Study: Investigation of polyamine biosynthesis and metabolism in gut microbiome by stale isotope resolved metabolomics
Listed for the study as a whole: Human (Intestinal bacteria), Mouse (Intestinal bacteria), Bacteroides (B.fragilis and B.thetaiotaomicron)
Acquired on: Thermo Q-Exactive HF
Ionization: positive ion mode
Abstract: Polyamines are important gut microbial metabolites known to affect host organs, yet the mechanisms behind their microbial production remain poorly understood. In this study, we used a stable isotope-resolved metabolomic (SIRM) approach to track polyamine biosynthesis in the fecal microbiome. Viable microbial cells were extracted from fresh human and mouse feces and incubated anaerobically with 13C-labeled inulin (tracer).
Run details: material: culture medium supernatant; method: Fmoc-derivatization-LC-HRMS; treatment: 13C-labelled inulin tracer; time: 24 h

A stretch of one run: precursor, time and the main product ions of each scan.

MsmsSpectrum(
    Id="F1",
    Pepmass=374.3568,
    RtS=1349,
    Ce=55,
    peaks=[(104.9846, 80), (113.1517, 86), (180.7928, 97), (333.3293, 100)]
)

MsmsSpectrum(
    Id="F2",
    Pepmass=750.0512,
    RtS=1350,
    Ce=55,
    peaks=[(56.1230, 74), (64.2443, 78), (70.8642, 87), (71.6655, 82), (89.6467, 84), (94.5211, 92), (103.7638, 84), (345.8914, 100), (454.7252, 98)]
)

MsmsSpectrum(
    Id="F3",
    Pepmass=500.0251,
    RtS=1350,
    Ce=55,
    peaks=[(68.9511, 68), (101.8762, 75), (278.0941, 93), (348.1468, 100)]
)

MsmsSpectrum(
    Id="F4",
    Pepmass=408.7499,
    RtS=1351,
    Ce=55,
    peaks=[(50.5189, 88), (57.3310, 84), (65.1779, 88), (112.4025, 98), (120.4248, 91), (125.5863, 89), (393.2968, 100)]
)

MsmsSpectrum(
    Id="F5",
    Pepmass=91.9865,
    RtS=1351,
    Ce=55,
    peaks=[(53.3051, 100), (66.9756, 97)]
)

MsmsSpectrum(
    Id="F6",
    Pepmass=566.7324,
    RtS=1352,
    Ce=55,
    peaks=[(53.8829, 68), (68.6819, 81), (94.7681, 69), (235.9953, 100), (384.3758, 80), (484.6642, 94)]
)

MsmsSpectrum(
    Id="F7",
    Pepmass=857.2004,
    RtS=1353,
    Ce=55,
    peaks=[(76.0376, 79), (116.8959, 91), (140.8606, 100), (405.2585, 96)]
)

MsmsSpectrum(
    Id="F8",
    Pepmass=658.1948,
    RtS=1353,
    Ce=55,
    peaks=[(130.9357, 96), (146.0388, 92), (148.1504, 100), (204.8139, 81), (614.0934, 88), (618.3575, 94)]
)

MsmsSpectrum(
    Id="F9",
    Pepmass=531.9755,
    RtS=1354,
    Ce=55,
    peaks=[(52.2398, 95), (52.2720, 64), (62.6482, 70), (165.6360, 86), (193.6545, 99), (194.1585, 81), (198.9968, 88), (245.8683, 100)]
)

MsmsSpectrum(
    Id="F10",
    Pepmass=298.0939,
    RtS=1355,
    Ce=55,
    peaks=[(58.8811, 87), (61.3834, 85), (74.9443, 85), (88.4665, 84), (126.7323, 100)]
)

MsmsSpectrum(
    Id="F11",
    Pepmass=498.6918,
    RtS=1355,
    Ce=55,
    peaks=[(86.9903, 75), (196.0791, 80), (258.4600, 83), (301.9254, 100), (406.6400, 82)]
)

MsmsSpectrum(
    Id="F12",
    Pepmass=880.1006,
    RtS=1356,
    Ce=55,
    peaks=[(102.8496, 85), (128.1370, 83), (519.5129, 86), (571.9030, 100)]
)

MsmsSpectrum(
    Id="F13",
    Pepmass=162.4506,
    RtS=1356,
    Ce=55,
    peaks=[(53.8387, 82), (55.6362, 85), (79.2624, 100), (80.5124, 91), (92.3814, 99), (96.5847, 98), (117.9914, 96)]
)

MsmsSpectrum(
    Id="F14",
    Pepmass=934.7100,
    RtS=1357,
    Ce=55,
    peaks=[(190.0221, 70), (244.8027, 68), (361.0872, 77), (394.6858, 76), (456.0182, 85), (588.9897, 100)]
)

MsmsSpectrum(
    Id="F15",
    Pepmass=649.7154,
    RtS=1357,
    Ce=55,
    peaks=[(51.0970, 69), (53.3276, 63), (56.4463, 69), (56.7561, 63), (59.0994, 69), (61.1803, 72), (61.6171, 77), (71.6929, 83), (76.4999, 84), (86.4680, 93), (111.2132, 91), (548.8165, 100)]
)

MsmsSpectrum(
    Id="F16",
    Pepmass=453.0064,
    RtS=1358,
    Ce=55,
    peaks=[(51.8595, 73), (52.7012, 67), (53.8718, 63), (54.5662, 89), (57.4832, 78), (91.4537, 80), (126.2038, 90), (146.9510, 100), (152.0922, 85), (225.7072, 94), (254.4240, 97)]
)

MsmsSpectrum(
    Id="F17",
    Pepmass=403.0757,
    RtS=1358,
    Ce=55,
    peaks=[(56.5120, 75), (73.1308, 80), (104.8569, 100), (107.0164, 90), (115.3221, 92), (116.1901, 81), (133.3084, 86), (147.2950, 88), (148.4497, 82), (180.0958, 86), (204.6668, 87), (209.6436, 85)]
)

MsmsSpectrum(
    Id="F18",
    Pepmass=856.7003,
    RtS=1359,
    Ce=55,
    peaks=[(138.8353, 89), (170.1814, 88), (372.4033, 98), (614.9604, 100)]
)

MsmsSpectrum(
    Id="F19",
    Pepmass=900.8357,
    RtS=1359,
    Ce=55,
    peaks=[(80.6243, 95), (102.6926, 89), (111.0305, 88), (142.4503, 98), (485.9323, 100)]
)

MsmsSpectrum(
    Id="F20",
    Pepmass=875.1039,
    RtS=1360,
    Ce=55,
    peaks=[(73.8893, 70), (203.1975, 67), (317.3116, 74), (341.7618, 72), (593.2034, 100), (607.1378, 78), (614.8567, 79), (706.8085, 87), (734.1741, 70), (752.7476, 76), (797.3209, 73)]
)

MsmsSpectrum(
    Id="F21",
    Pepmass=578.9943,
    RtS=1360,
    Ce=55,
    peaks=[(153.0002, 89), (164.9369, 100), (337.3172, 94), (454.4402, 97)]
)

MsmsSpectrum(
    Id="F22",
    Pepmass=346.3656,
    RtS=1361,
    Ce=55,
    peaks=[(50.9738, 92), (54.5629, 77), (69.5290, 95), (99.5141, 83), (151.3680, 92), (156.5592, 100)]
)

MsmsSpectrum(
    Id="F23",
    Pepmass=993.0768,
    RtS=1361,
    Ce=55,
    peaks=[(98.5829, 80), (139.4125, 89), (168.6500, 88), (169.3052, 100)]
)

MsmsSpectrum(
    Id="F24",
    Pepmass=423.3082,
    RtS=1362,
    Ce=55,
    peaks=[(57.5131, 83), (65.4092, 87), (77.0577, 95), (85.1104, 80), (213.4579, 94), (371.4044, 100)]
)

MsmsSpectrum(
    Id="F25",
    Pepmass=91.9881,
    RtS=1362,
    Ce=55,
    peaks=[(61.4713, 96), (86.4548, 100)]
)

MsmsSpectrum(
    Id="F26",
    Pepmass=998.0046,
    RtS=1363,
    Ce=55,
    peaks=[(70.0026, 75), (141.8231, 81), (186.8354, 100), (515.1921, 91)]
)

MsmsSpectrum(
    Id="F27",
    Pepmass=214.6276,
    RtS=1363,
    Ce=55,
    peaks=[(55.9455, 79), (57.9395, 78), (66.9970, 75), (123.0894, 95), (170.0261, 100), (204.1573, 95)]
)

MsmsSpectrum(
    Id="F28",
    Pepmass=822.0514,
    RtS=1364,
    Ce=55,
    peaks=[(90.0327, 89), (183.2074, 80), (293.2152, 85), (345.2354, 100), (523.2859, 86), (666.3442, 89)]
)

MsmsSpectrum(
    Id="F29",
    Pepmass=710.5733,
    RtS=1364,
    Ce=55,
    peaks=[(52.0807, 74), (93.1150, 100), (220.1682, 100), (358.7228, 85), (508.2647, 88)]
)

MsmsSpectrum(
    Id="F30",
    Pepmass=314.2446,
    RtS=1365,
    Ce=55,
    peaks=[(52.1757, 82), (64.1339, 78), (65.2148, 84), (68.5204, 100), (159.7127, 92), (276.3665, 96)]
)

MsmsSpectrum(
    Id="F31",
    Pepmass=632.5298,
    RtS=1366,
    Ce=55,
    peaks=[(119.1438, 88), (144.1878, 95), (401.7314, 100), (408.8248, 98)]
)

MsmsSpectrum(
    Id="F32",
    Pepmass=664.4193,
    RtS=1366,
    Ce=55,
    peaks=[(89.0890, 91), (127.8903, 100), (165.9129, 91), (194.0659, 88), (463.7983, 90)]
)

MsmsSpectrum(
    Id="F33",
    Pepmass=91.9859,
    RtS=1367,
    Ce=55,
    peaks=[(62.0193, 100), (66.9684, 74), (74.6971, 83)]
)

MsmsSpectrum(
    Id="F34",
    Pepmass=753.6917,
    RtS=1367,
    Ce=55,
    peaks=[(60.9792, 81), (65.0832, 75), (215.7994, 84), (430.5273, 91), (515.7812, 100)]
)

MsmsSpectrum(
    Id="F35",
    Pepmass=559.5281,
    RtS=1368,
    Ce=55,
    peaks=[(74.1540, 91), (74.9169, 69), (168.8933, 84), (285.3622, 100), (432.9401, 97)]
)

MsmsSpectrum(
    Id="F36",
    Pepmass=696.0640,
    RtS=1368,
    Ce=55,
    peaks=[(54.0203, 87), (84.0061, 97), (146.9359, 100), (197.2175, 94)]
)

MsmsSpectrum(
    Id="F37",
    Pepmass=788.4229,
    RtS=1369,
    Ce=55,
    peaks=[(83.9334, 78), (144.0611, 90), (154.0952, 92), (196.8437, 88), (441.7998, 98), (782.2010, 100)]
)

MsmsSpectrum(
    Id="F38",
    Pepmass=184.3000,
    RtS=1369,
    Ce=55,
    peaks=[(54.1050, 84), (57.1662, 78), (63.4111, 89), (85.0657, 90), (91.5508, 98), (137.5074, 77), (146.9481, 84), (150.3670, 80), (160.5372, 100)]
)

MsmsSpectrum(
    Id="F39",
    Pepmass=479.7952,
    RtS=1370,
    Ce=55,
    peaks=[(53.0033, 63), (54.0499, 70), (142.0653, 82), (182.1392, 100), (204.9163, 97), (261.0224, 87), (367.7025, 85)]
)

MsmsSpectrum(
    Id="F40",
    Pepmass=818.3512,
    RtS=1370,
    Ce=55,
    peaks=[(59.6343, 74), (64.9702, 97), (67.5265, 83), (88.9129, 85), (97.3571, 100), (120.3108, 85), (130.8295, 86), (148.3224, 100), (168.7485, 87)]
)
